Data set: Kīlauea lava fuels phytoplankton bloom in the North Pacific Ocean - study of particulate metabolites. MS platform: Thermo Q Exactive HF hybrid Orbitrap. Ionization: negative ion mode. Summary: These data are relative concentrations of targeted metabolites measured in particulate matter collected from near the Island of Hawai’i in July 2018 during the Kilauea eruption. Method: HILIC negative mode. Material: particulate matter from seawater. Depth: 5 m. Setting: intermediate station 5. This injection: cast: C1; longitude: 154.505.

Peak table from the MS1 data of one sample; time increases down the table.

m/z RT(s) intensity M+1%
109.0397 322 3.2e5 -
249.9703 322 2.6e5 -
61.0358 323 1.2e5 -
117.0911 324 5.0e4 -
102.0549 325 1.0e5 -
212.8727 325 8.2e4 -
428.8377 325 8.0e4 -
239.1130 325 5.9e4 -
152.0378 326 1.8e5 -
366.0357 326 1.3e5 -
73.0283 327 2.3e5 -
206.0464 327 8.7e4 -
61.0098 328 1.1e5 -
124.9904 329 7.4e4 -
192.9109 329 6.8e4 -
105.9350 329 5.8e4 -
115.0390 330 8.8e4 -
134.0462 330 8.1e4 -
152.0346 330 6.0e4 -
167.0535 331 5.3e4 -
233.1545 332 5.9e4 -
61.0107 333 1.3e5 -
391.1804 333 7.6e4 -
178.0805 334 1.8e5 -
61.0359 334 1.5e5 -
227.7154 334 8.3e4 -
411.0902 335 1.6e5 -
156.9957 336 6.6e4 -
390.1760 337 2.2e5 -
60.9668 337 1.3e5 -
157.0114 337 4.6e4 -
135.0967 338 2.7e5 -
272.8836 338 1.7e5 -
227.7108 338 1.3e5 -
238.1087 338 9.7e4 -
98.0236 339 1.0e5 -
61.0068 341 1.4e5 -
149.0760 341 6.5e4 -
325.1849 342 8.5e4 -
426.8392 344 7.9e4 -
